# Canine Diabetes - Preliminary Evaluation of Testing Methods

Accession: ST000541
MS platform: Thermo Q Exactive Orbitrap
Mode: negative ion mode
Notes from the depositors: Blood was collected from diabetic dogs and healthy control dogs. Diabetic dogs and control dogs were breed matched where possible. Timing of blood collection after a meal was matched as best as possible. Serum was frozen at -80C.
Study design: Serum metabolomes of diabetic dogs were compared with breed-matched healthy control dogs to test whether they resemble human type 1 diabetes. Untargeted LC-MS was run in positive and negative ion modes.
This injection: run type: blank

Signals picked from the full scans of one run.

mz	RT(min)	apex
166.9243	0.74	1.4e5
88.8991	0.74	1.4e5
180.8996	0.74	1.1e5
208.9170	0.74	1.0e5
92.9277	0.74	8.0e4
136.9098	0.74	7.2e4
221.8517	0.74	7.1e4
136.9323	0.74	7.0e4
223.8487	0.74	6.6e4
94.9246	0.74	4.6e4
189.0054	0.74	4.5e4
179.8414	0.74	3.8e4
154.9282	0.74	2.8e4
229.8821	0.74	2.7e4
137.0063	0.74	2.5e4
150.0265	0.74	6.9e4
188.9847	0.74	6.0e4
205.9828	0.74	5.5e4
148.9898	0.74	4.7e4
210.9140	0.74	3.8e4
74.9613	0.74	3.3e4
247.9902	0.74	3.0e4
184.0058	0.74	3.0e4
171.0094	0.74	2.8e4
155.0141	0.74	2.4e4
140.9939	0.74	1.5e5
289.0193	0.74	1.2e5
218.0310	0.74	1.2e5
89.0768	0.74	1.2e5
160.9899	0.74	1.1e5
88.9011	0.74	1.1e5
230.9757	0.74	9.7e4
179.0144	0.74	9.5e4
273.9868	0.74	9.1e4
174.9860	0.74	8.6e4
249.0203	0.74	8.4e4
248.0239	0.74	8.3e4
82.9714	0.74	8.3e4
178.0182	0.74	8.1e4
186.9692	0.74	7.8e4
139.9975	0.74	7.7e4
127.8702	0.74	7.6e4
306.0449	0.74	7.1e4
213.8528	0.74	6.0e4
257.0247	0.74	5.6e4
200.0093	0.74	5.5e4
217.9968	0.74	5.0e4
159.0089	0.74	4.9e4
305.0486	0.74	4.7e4
288.0230	0.74	4.1e4
170.8708	0.74	3.9e4
174.0242	0.74	3.9e4
221.0090	0.74	3.8e4
103.0243	0.74	3.7e4
175.0202	0.74	3.7e4
307.0415	0.74	3.6e4
290.8608	0.74	3.5e4
215.8496	0.74	3.2e4
222.9847	0.74	3.0e4
159.9935	0.74	3.0e4
241.0128	0.74	2.8e4
220.0122	0.74	2.7e4
129.0201	0.74	2.7e4
260.0451	0.74	2.6e4
166.8332	0.74	2.5e4
107.0127	0.74	2.5e4
157.9949	0.74	2.4e4
262.0379	0.75	1.2e5
274.9828	0.75	1.1e5
172.0059	0.75	1.1e5
219.0269	0.75	1.0e5
131.0132	0.75	1.0e5
263.0342	0.75	1.0e5
125.8732	0.75	9.6e4
218.9932	0.75	7.3e4
248.0051	0.75	6.4e4
175.0093	0.75	5.9e4
244.0161	0.75	5.9e4
217.0351	0.75	5.3e4
221.0250	0.75	5.0e4
158.0121	0.75	5.0e4
220.0284	0.75	4.8e4
173.9899	0.75	4.7e4
109.0083	0.75	4.3e4
157.8629	0.75	4.3e4
158.8467	0.75	4.3e4
185.9729	0.75	3.9e4
172.9897	0.75	3.8e4
212.9971	0.75	3.3e4
126.0004	0.75	3.3e4
223.0215	0.75	3.1e4
231.8792	0.75	3.1e4
222.0252	0.75	2.8e4
168.9901	0.75	2.7e4
138.9068	0.75	2.5e4
151.0228	0.75	1.4e5
261.0415	0.75	9.1e4
130.0174	0.75	5.5e4
121.0122	0.75	5.4e4
249.0009	0.75	5.3e4
